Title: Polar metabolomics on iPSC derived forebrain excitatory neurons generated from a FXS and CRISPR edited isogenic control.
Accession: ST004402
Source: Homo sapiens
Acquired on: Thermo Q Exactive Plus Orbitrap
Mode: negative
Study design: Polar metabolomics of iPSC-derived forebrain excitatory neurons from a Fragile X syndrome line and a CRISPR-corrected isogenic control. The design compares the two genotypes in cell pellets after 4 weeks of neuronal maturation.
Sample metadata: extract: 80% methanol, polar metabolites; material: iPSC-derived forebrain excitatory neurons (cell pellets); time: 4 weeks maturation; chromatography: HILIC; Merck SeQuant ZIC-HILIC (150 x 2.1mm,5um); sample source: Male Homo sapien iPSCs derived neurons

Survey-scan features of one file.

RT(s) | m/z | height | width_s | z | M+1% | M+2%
840 | 176.057 | 6.6e4 | 20 | - | - | -
840 | 191.093 | 6.5e4 | 39 | - | - | -
840 | 199.073 | 6.4e4 | 12 | - | - | -
840 | 143.035 | 5.7e4 | 41 | - | - | -
840 | 170.046 | 4.4e4 | 28 | - | - | -
840 | 218.068 | 4.3e4 | 20 | - | - | -
840 | 144.019 | 4.0e4 | 20 | - | - | -
840 | 153.030 | 3.9e4 | 15 | - | - | -
840 | 186.067 | 3.8e4 | 7 | - | - | -
840 | 119.035 | 3.4e4 | 25 | - | - | -
840 | 158.054 | 3.3e4 | 19 | - | - | -
840 | 227.068 | 3.2e4 | 13 | - | - | -
840 | 192.077 | 3.1e4 | 20 | - | - | -
841 | 316.850 | 3.3e4 | 4 | - | - | -
843 | 219.088 | 5.0e4 | 19 | - | - | -
843 | 198.936 | 3.1e4 | 42 | - | - | -
843 | 199.133 | 3.1e4 | 30 | - | - | -
844 | 117.020 | 9.8e4 | 12 | - | - | -
844 | 104.024 | 4.2e4 | 15 | - | - | -
844 | 125.899 | 3.7e4 | 16 | - | - | -
844 | 94.971 | 3.5e4 | 51 | - | - | -
844 | 141.066 | 3.4e4 | 15 | - | - | -
846 | 94.040 | 3.2e4 | 15 | - | - | -
846 | 76.003 | 3.1e4 | 6 | - | - | -
850 | 244.084 | 5.6e4 | 7 | - | - | -
850 | 230.068 | 5.0e4 | 7 | - | - | -
850 | 269.116 | 4.4e4 | 7 | - | - | -
850 | 220.900 | 4.4e4 | 15 | - | - | -
850 | 280.096 | 3.2e4 | 4 | - | - | -
850 | 249.089 | 3.1e4 | 7 | - | - | -
851 | 116.906 | 2.0e5 | 35 | - | - | -
851 | 172.051 | 7.2e4 | 9 | - | - | -
851 | 117.045 | 4.1e4 | 7 | - | - | -
851 | 207.088 | 3.6e4 | 6 | - | - | -
851 | 97.003 | 3.1e4 | 13 | - | - | -
851 | 141.030 | 3.0e4 | 17 | - | - | -
853 | 180.077 | 3.9e4 | 67 | - | - | -
854 | 80.964 | 2.6e5 | 19 | - | - | -
862 | 240.089 | 5.8e4 | 3 | - | - | -
862 | 134.071 | 5.5e4 | 10 | - | - | -
862 | 118.004 | 4.2e4 | 9 | - | - | -
862 | 132.039 | 4.2e4 | 7 | - | - | -
862 | 218.068 | 3.8e4 | 6 | - | - | -
862 | 94.971 | 3.7e4 | 16 | - | - | -
862 | 151.039 | 3.4e4 | 30 | - | - | -
862 | 211.097 | 3.1e4 | 23 | - | - | -
863 | 103.039 | 3.7e4 | 44 | - | - | -
865 | 117.055 | 3.9e4 | 93 | - | - | -
866 | 76.969 | 2.7e5 | 36 | - | - | -
869 | 115.075 | 1.7e5 | 65 | - | - | -
870 | 94.003 | 1.1e5 | 16 | - | - | -
872 | 117.019 | 1.3e5 | 4 | - | - | -
872 | 74.992 | 1.2e5 | 110 | - | - | -
872 | 143.035 | 8.2e4 | 15 | - | - | -
872 | 137.046 | 7.1e4 | 13 | - | - | -
872 | 98.035 | 5.7e4 | 15 | - | - | -
872 | 84.019 | 5.4e4 | 13 | - | - | -
872 | 76.003 | 5.1e4 | 7 | - | - | -
872 | 165.041 | 5.0e4 | 25 | - | - | -
872 | 155.045 | 4.6e4 | 15 | - | - | -
872 | 137.054 | 4.5e4 | 10 | - | - | -
872 | 115.014 | 4.4e4 | 9 | - | - | -
872 | 164.065 | 4.3e4 | 13 | - | - | -
872 | 227.068 | 4.1e4 | 3 | - | - | -
872 | 172.070 | 3.9e4 | 7 | - | - | -
872 | 119.035 | 3.7e4 | 12 | - | - | -
872 | 206.068 | 3.4e4 | 6 | - | - | -
872 | 254.105 | 3.3e4 | 9 | - | - | -
872 | 222.078 | 3.2e4 | 8 | - | - | -
872 | 141.030 | 3.1e4 | 17 | - | - | -
875 | 207.088 | 3.1e4 | 7 | - | - | -
876 | 117.020 | 7.8e4 | 15 | - | - | -
876 | 104.024 | 4.6e4 | 10 | - | - | -
876 | 186.067 | 3.3e4 | 12 | - | - | -
876 | 176.065 | 3.1e4 | 10 | - | - | -
878 | 164.082 | 6.3e4 | 31 | - | - | -
878 | 94.040 | 3.9e4 | 10 | - | - | -
878 | 153.030 | 3.7e4 | 29 | - | - | -
879 | 278.891 | 3.5e4 | 86 | - | - | -
882 | 273.883 | 6.4e4 | 107 | - | - | -
883 | 71.013 | 3.1e4 | 30 | - | - | -
885 | 199.133 | 3.9e4 | 17 | - | - | -
888 | 136.039 | 3.1e4 | 28 | - | - | -
889 | 128.932 | 2.3e5 | 97 | - | - | -
892 | 98.023 | 2.5e5 | 132 | - | - | -
892 | 117.020 | 1.4e5 | 7 | - | - | -
892 | 155.036 | 8.4e4 | 9 | - | - | -
892 | 240.089 | 7.0e4 | 3 | - | - | -
892 | 229.084 | 6.9e4 | 4 | - | - | -
892 | 223.074 | 5.1e4 | 3 | - | - | -
892 | 147.055 | 5.0e4 | 16 | - | - | -
892 | 189.041 | 5.0e4 | 15 | - | - | -
892 | 207.088 | 4.6e4 | 15 | - | - | -
892 | 282.111 | 4.6e4 | 4 | - | - | -
892 | 215.093 | 4.6e4 | 32 | - | - | -
892 | 192.077 | 4.5e4 | 12 | - | - | -
892 | 218.104 | 4.4e4 | 22 | - | - | -
892 | 146.046 | 4.4e4 | 6 | - | - | -
892 | 258.100 | 4.3e4 | 4 | - | - | -
892 | 215.068 | 4.2e4 | 9 | - | - | -
892 | 256.084 | 4.2e4 | 3 | - | - | -
892 | 141.030 | 4.1e4 | 57 | - | - | -
892 | 215.057 | 3.9e4 | 10 | - | - | -
892 | 227.104 | 3.8e4 | 4 | - | - | -
892 | 94.040 | 3.7e4 | 15 | - | - | -
892 | 153.066 | 3.7e4 | 12 | - | - | -
892 | 271.095 | 3.6e4 | 4 | - | - | -
892 | 115.014 | 3.4e4 | 10 | - | - | -
892 | 206.068 | 3.3e4 | 7 | - | - | -
892 | 92.032 | 3.2e4 | 6 | - | - | -
892 | 229.073 | 3.2e4 | 10 | - | - | -
892 | 158.054 | 3.2e4 | 10 | - | - | -
892 | 141.020 | 3.1e4 | 6 | - | - | -
892 | 227.094 | 3.1e4 | 4 | - | - | -
892 | 222.078 | 3.1e4 | 8 | - | - | -
892 | 248.079 | 3.1e4 | 6 | - | - | -
892 | 167.045 | 3.1e4 | 7 | - | - | -
892 | 168.077 | 3.0e4 | 6 | - | - | -
894 | 122.966 | 4.3e4 | 51 | - | - | -
894 | 96.959 | 3.6e4 | 16 | - | - | -
895 | 76.969 | 2.5e5 | 12 | - | - | -
895 | 185.118 | 3.6e4 | 46 | - | - | -
896 | 126.935 | 2.7e5 | 6 | - | - | -
896 | 211.097 | 3.1e4 | 30 | - | - | -
898 | 116.931 | 3.6e4 | 32 | - | - | -
899 | 74.992 | 1.2e5 | 29 | - | - | -
899 | 216.934 | 3.6e4 | 22 | - | - | -
902 | 160.070 | 3.7e4 | 10 | - | - | -
902 | 234.100 | 3.6e4 | 4 | - | - | -
902 | 231.089 | 3.6e4 | 9 | - | - | -
902 | 165.019 | 3.1e4 | 13 | - | - | -
904 | 87.044 | 2.0e5 | 241 | - | - | -
904 | 117.020 | 1.1e5 | 7 | - | - | -
904 | 132.039 | 4.7e4 | 22 | - | - | -
904 | 147.055 | 4.7e4 | 7 | - | - | -
904 | 188.094 | 4.4e4 | 35 | - | - | -
904 | 198.936 | 3.9e4 | 54 | - | - | -
904 | 158.054 | 3.6e4 | 20 | - | - | -
904 | 197.058 | 3.4e4 | 6 | - | - | -
904 | 265.085 | 3.3e4 | 4 | - | - | -
904 | 155.045 | 3.3e4 | 12 | - | - | -
904 | 92.032 | 3.2e4 | 9 | - | - | -
905 | 259.095 | 3.6e4 | 8 | - | - | -
908 | 116.923 | 3.9e4 | 48 | - | - | -
908 | 93.000 | 3.1e4 | 39 | - | - | -
911 | 230.105 | 7.9e4 | 3 | - | - | -
911 | 216.052 | 3.4e4 | 17 | - | - | -
912 | 164.065 | 3.4e4 | 20 | - | - | -
912 | 163.039 | 3.4e4 | 33 | - | - | -
914 | 116.932 | 3.9e4 | 23 | - | - | -
915 | 94.003 | 1.8e5 | 12 | - | - | -
915 | 117.020 | 1.8e5 | 6 | - | - | -
915 | 104.024 | 8.4e4 | 10 | - | - | -
915 | 84.019 | 7.7e4 | 16 | - | - | -
915 | 76.003 | 6.7e4 | 12 | - | - | -
915 | 180.077 | 6.4e4 | 17 | - | - | -
915 | 207.088 | 6.1e4 | 20 | - | - | -
915 | 118.004 | 6.1e4 | 19 | - | - | -
915 | 97.003 | 6.0e4 | 13 | - | - | -
915 | 107.037 | 5.8e4 | 16 | - | - | -
915 | 212.057 | 5.6e4 | 22 | - | - | -
915 | 94.040 | 5.6e4 | 22 | - | - | -
915 | 79.029 | 5.4e4 | 22 | - | - | -
915 | 115.014 | 5.3e4 | 10 | - | - | -
915 | 123.030 | 5.2e4 | 41 | - | - | -
915 | 168.041 | 4.9e4 | 12 | - | - | -
915 | 174.030 | 4.6e4 | 17 | - | - | -
915 | 132.031 | 4.5e4 | 6 | - | - | -
915 | 227.068 | 4.5e4 | 7 | - | - | -
915 | 192.077 | 4.4e4 | 9 | - | - | -
915 | 187.073 | 4.2e4 | 6 | - | - | -
915 | 123.038 | 4.1e4 | 28 | - | - | -
915 | 221.068 | 4.0e4 | 4 | - | - | -
915 | 259.095 | 4.0e4 | 4 | - | - | -
915 | 186.067 | 3.7e4 | 29 | - | - | -
915 | 182.056 | 3.7e4 | 19 | - | - | -
915 | 95.060 | 3.6e4 | 20 | - | - | -
915 | 148.961 | 3.6e4 | 9 | - | - | -
915 | 164.057 | 3.4e4 | 9 | - | - | -
917 | 144.019 | 5.2e4 | 20 | - | - | -
917 | 147.055 | 4.6e4 | 9 | - | - | -
917 | 146.046 | 4.5e4 | 15 | - | - | -
917 | 174.041 | 4.4e4 | 15 | - | - | -
917 | 220.084 | 4.4e4 | 8 | - | - | -
917 | 116.923 | 4.3e4 | 23 | - | - | -
917 | 197.083 | 4.1e4 | 26 | - | - | -
917 | 215.068 | 3.4e4 | 19 | - | - | -
917 | 172.070 | 3.4e4 | 7 | - | - | -
917 | 197.058 | 3.1e4 | 7 | - | - | -
920 | 131.090 | 3.1e4 | 12 | - | - | -
927 | 116.931 | 4.0e4 | 25 | - | - | -
928 | 117.020 | 1.1e5 | 9 | - | - | -
928 | 170.046 | 4.9e4 | 19 | - | - | -
928 | 118.004 | 4.7e4 | 9 | - | - | -
928 | 212.057 | 4.6e4 | 10 | - | - | -
928 | 187.073 | 4.2e4 | 28 | - | - | -
928 | 126.019 | 4.2e4 | 51 | - | - | -
928 | 147.055 | 4.1e4 | 30 | - | - | -
928 | 215.057 | 4.0e4 | 12 | - | - | -
928 | 135.038 | 3.9e4 | 10 | - | - | -
